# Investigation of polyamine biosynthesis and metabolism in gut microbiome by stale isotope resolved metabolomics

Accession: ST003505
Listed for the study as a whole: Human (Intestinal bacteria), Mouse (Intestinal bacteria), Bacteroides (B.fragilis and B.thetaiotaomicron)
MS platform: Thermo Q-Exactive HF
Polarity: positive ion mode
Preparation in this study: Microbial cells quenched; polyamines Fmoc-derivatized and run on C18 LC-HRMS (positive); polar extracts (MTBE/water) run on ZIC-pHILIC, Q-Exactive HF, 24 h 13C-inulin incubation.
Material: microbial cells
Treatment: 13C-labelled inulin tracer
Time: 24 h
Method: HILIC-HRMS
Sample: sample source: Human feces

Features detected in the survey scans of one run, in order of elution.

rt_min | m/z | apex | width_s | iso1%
2.02 | 360.2378 | 2.2e5 | 5 | -
2.02 | 345.2206 | 2.0e5 | 6 | -
2.02 | 316.1752 | 2.0e5 | 5 | -
2.03 | 502.3158 | 5.9e5 | 4 | 31
2.03 | 563.3222 | 4.4e5 | 5 | -
2.03 | 102.1317 | 2.6e5 | 3 | -
2.03 | 516.3321 | 2.1e5 | 4 | 31
2.04 | 415.2110 | 2.9e6 | 5 | -
2.04 | 689.4335 | 1.2e6 | 6 | 36
2.04 | 393.2855 | 1.1e6 | 6 | 25
2.04 | 478.2978 | 5.6e5 | 5 | 34
2.04 | 345.2575 | 5.6e5 | 5 | 23
2.04 | 415.2911 | 5.0e5 | 5 | 29
2.04 | 431.2468 | 4.1e5 | 11 | -
2.04 | 408.3105 | 3.7e5 | 5 | 28
2.04 | 462.2119 | 3.4e5 | 3 | 30
2.04 | 308.1337 | 3.0e5 | 6 | -
2.04 | 445.3021 | 2.8e5 | 5 | -
2.04 | 119.0857 | 2.2e5 | 6 | -
2.04 | 364.2232 | 2.1e5 | 5 | -
2.04 | 595.3485 | 2.1e5 | 5 | 54
2.05 | 326.7047 | 1.6e6 | 6 | 28
2.05 | 376.2234 | 1.4e6 | 5 | 20
2.05 | 330.2383 | 1.4e6 | 5 | 18
2.05 | 520.3325 | 9.6e5 | 5 | 28
2.05 | 491.2862 | 8.9e5 | 6 | 26
2.05 | 362.2101 | 8.2e5 | 5 | 21
2.05 | 562.8207 | 7.1e5 | 5 | 23
2.05 | 564.3585 | 5.1e5 | 6 | 32
2.05 | 360.2016 | 4.4e5 | 4 | -
2.05 | 427.2912 | 4.4e5 | 5 | 24
2.05 | 805.3902 | 4.0e5 | 5 | -
2.05 | 505.3016 | 3.4e5 | 5 | -
2.05 | 477.3094 | 3.2e5 | 6 | -
2.05 | 473.2758 | 3.2e5 | 5 | -
2.05 | 123.0805 | 3.1e5 | 7 | -
2.05 | 477.2199 | 3.1e5 | 5 | -
2.05 | 540.3081 | 3.1e5 | 6 | 48
2.05 | 752.9207 | 3.1e5 | 5 | 57
2.05 | 599.3914 | 3.0e5 | 12 | 34
2.05 | 408.2489 | 2.9e5 | 4 | 29
2.05 | 346.2222 | 2.9e5 | 7 | -
2.05 | 401.2755 | 2.8e5 | 6 | -
2.05 | 608.3843 | 2.7e5 | 4 | -
2.05 | 510.3281 | 2.3e5 | 5 | -
2.05 | 434.3473 | 2.3e5 | 5 | -
2.05 | 449.2757 | 2.2e5 | 7 | -
2.05 | 472.3125 | 2.1e5 | 6 | -
2.07 | 476.3064 | 1.3e6 | 6 | -
2.07 | 313.1544 | 5.4e5 | 5 | -
2.07 | 224.0624 | 4.8e5 | 6 | -
2.07 | 204.1052 | 3.7e5 | 5 | -
2.07 | 485.3582 | 2.3e5 | 6 | -
2.07 | 439.2911 | 3.1e5 | 6 | -
2.08 | 659.3894 | 2.2e5 | 9 | 67
2.09 | 432.2798 | 1.8e6 | 6 | 18
2.09 | 316.2228 | 1.8e6 | 5 | 15
2.09 | 576.3501 | 1.0e6 | 5 | 38
2.09 | 342.2384 | 5.1e5 | 5 | -
2.09 | 346.2327 | 4.9e5 | 5 | -
2.09 | 553.3342 | 4.7e5 | 5 | -
2.09 | 461.2424 | 3.9e5 | 5 | -
2.09 | 386.2484 | 3.3e5 | 5 | -
2.09 | 470.2970 | 2.9e5 | 5 | -
2.09 | 419.2311 | 2.6e5 | 6 | -
2.09 | 371.2283 | 2.3e5 | 6 | -
2.09 | 388.2537 | 2.0e6 | 5 | -
2.09 | 302.2070 | 1.6e6 | 5 | 19
2.09 | 530.2972 | 1.5e6 | 5 | 28
2.09 | 328.2228 | 1.1e6 | 5 | 18
2.09 | 347.1921 | 1.1e6 | 6 | 26
2.09 | 397.2191 | 1.0e6 | 5 | 20
2.09 | 366.2019 | 9.9e5 | 5 | -
2.09 | 674.3500 | 9.3e5 | 5 | 42
2.09 | 758.4074 | 7.6e5 | 4 | 44
2.09 | 402.2122 | 5.8e5 | 5 | -
2.09 | 562.2901 | 5.7e5 | 5 | 32
2.09 | 444.2809 | 5.1e5 | 5 | -
2.09 | 244.1907 | 4.9e5 | 6 | -
2.09 | 86.0970 | 4.5e5 | 2 | -
2.09 | 526.2615 | 4.2e5 | 4 | -
2.09 | 334.1793 | 4.2e5 | 5 | -
2.09 | 402.2337 | 3.5e5 | 5 | -
2.09 | 399.2598 | 3.3e5 | 5 | -
2.09 | 679.3521 | 3.3e5 | 5 | -
2.09 | 414.2344 | 2.8e5 | 5 | -
2.09 | 350.1738 | 2.8e5 | 5 | -
2.09 | 382.2444 | 2.8e5 | 4 | -
2.09 | 361.1716 | 2.6e5 | 7 | -
2.09 | 270.1640 | 2.5e5 | 4 | -
2.09 | 289.1950 | 2.4e5 | 6 | -
2.09 | 222.0982 | 2.4e5 | 5 | -
2.09 | 326.1820 | 2.3e5 | 4 | -
2.09 | 319.2055 | 2.2e5 | 5 | -
2.09 | 446.2600 | 2.2e5 | 6 | -
2.09 | 453.2330 | 2.2e5 | 5 | -
2.09 | 338.1803 | 2.1e5 | 8 | -
2.09 | 458.2956 | 2.1e5 | 5 | -
2.09 | 821.4397 | 2.1e5 | 5 | 57
2.09 | 345.2299 | 2.0e5 | 5 | -
2.09 | 274.1648 | 2.0e5 | 8 | -
2.09 | 731.3610 | 2.0e5 | 5 | -
2.09 | 576.8028 | 2.0e5 | 6 | -
2.11 | 269.1606 | 1.8e6 | 5 | -
2.11 | 334.1968 | 4.5e5 | 5 | -
2.11 | 297.1264 | 4.0e5 | 6 | -
2.11 | 255.1449 | 3.8e5 | 7 | -
2.11 | 120.0810 | 3.8e5 | 7 | -
2.11 | 361.2077 | 3.7e5 | 6 | -
2.11 | 346.1972 | 3.5e5 | 5 | -
2.11 | 336.1920 | 3.2e5 | 5 | -
2.11 | 374.2029 | 3.0e5 | 6 | -
2.11 | 389.2575 | 3.0e5 | 5 | -
2.11 | 368.2290 | 2.8e5 | 5 | -
2.11 | 329.1815 | 2.6e5 | 4 | -
2.11 | 409.2077 | 2.1e5 | 5 | -
2.11 | 283.1749 | 2.1e5 | 6 | -
2.11 | 486.2919 | 2.1e5 | 5 | -
2.11 | 72.0813 | 2.0e5 | 3 | -
2.11 | 423.2598 | 2.0e5 | 7 | -
2.12 | 265.1544 | 2.0e6 | 6 | 16
2.12 | 385.2442 | 1.9e6 | 5 | -
2.12 | 332.2176 | 1.7e6 | 5 | 18
2.12 | 326.2072 | 1.5e6 | 6 | -
2.12 | 345.2130 | 1.5e6 | 5 | -
2.12 | 288.1916 | 1.4e6 | 6 | -
2.12 | 344.2276 | 1.4e6 | 5 | -
2.12 | 359.2286 | 1.2e6 | 5 | 20
2.12 | 290.1708 | 1.0e6 | 6 | 18
2.12 | 318.2020 | 8.7e5 | 6 | -
2.12 | 286.1759 | 8.5e5 | 6 | 18
2.12 | 373.2443 | 8.4e5 | 5 | -
2.12 | 210.0704 | 8.1e5 | 7 | -
2.12 | 227.1025 | 7.7e5 | 7 | 15
2.12 | 206.1490 | 7.2e5 | 6 | -
2.12 | 304.1866 | 7.1e5 | 6 | 24
2.12 | 444.2450 | 6.8e5 | 5 | -
2.12 | 316.1866 | 5.9e5 | 6 | 20
2.12 | 281.1496 | 5.8e5 | 8 | -
2.12 | 428.2499 | 5.7e5 | 5 | 25
2.12 | 389.2391 | 5.7e5 | 6 | -
2.12 | 312.1915 | 5.5e5 | 6 | -
2.12 | 344.1814 | 5.5e5 | 6 | -
2.12 | 357.2132 | 4.5e5 | 9 | -
2.12 | 208.0637 | 4.5e5 | 7 | -
2.12 | 303.1659 | 4.4e5 | 5 | -
2.12 | 748.3687 | 4.0e5 | 4 | 38
2.12 | 375.2232 | 3.9e5 | 5 | -
2.12 | 247.1111 | 3.9e5 | 6 | -
2.12 | 176.0740 | 3.8e5 | 7 | -
2.12 | 332.1813 | 3.6e5 | 6 | -
2.12 | 312.1664 | 3.3e5 | 6 | -
2.12 | 306.1657 | 3.3e5 | 5 | -
2.12 | 340.1976 | 3.3e5 | 5 | -
2.12 | 440.2501 | 3.2e5 | 5 | -
2.12 | 239.1486 | 3.0e5 | 6 | -
2.12 | 227.1137 | 3.0e5 | 16 | -
2.12 | 387.2235 | 3.0e5 | 5 | -
2.12 | 555.3137 | 2.7e5 | 7 | 69
2.12 | 251.1059 | 2.7e5 | 6 | -
2.12 | 223.1075 | 2.7e5 | 7 | -
2.12 | 659.3385 | 2.6e5 | 4 | -
2.12 | 376.1897 | 2.5e5 | 5 | -
2.12 | 449.2063 | 2.5e5 | 5 | -
2.12 | 276.1263 | 2.4e5 | 6 | -
2.12 | 356.1925 | 2.4e5 | 5 | -
2.12 | 403.2547 | 2.3e5 | 5 | -
2.12 | 185.1284 | 2.3e5 | 5 | -
2.12 | 237.0902 | 2.2e5 | 6 | -
2.12 | 256.1753 | 2.1e5 | 6 | -
2.12 | 485.3077 | 2.1e5 | 4 | -
2.12 | 680.3556 | 2.0e5 | 4 | -
2.12 | 423.2230 | 2.0e5 | 5 | -
2.12 | 405.1978 | 2.0e5 | 5 | -
2.12 | 215.1390 | 2.7e6 | 6 | 12
2.12 | 366.2133 | 2.5e6 | 5 | 17
2.12 | 331.1972 | 1.5e6 | 6 | 16
2.12 | 249.1265 | 1.3e6 | 6 | 12
2.12 | 295.1651 | 1.1e6 | 6 | 19
2.12 | 247.1287 | 1.0e6 | 8 | 10
2.12 | 237.1231 | 9.1e5 | 6 | 18
2.12 | 360.1932 | 8.8e5 | 5 | 16
2.12 | 253.1292 | 8.3e5 | 7 | 12
2.12 | 508.2515 | 8.1e5 | 5 | 30
2.12 | 317.1817 | 7.6e5 | 6 | -
2.12 | 343.1973 | 7.0e5 | 5 | -
2.12 | 455.2132 | 6.7e5 | 6 | 22
2.12 | 221.0954 | 6.6e5 | 6 | -
2.12 | 243.1338 | 6.3e5 | 6 | -
2.12 | 491.2497 | 6.3e5 | 5 | 33
2.12 | 320.1813 | 5.2e5 | 6 | -
2.12 | 751.3650 | 4.9e5 | 5 | 57
2.12 | 220.1178 | 4.9e5 | 7 | -
2.12 | 232.1290 | 4.6e5 | 7 | -
2.12 | 496.2761 | 4.5e5 | 5 | -
2.12 | 475.2221 | 4.5e5 | 5 | -
2.12 | 318.1658 | 4.4e5 | 6 | -
2.12 | 374.6883 | 4.4e5 | 5 | 74
2.12 | 235.1835 | 4.2e5 | 6 | -
2.12 | 276.1552 | 4.2e5 | 5 | -
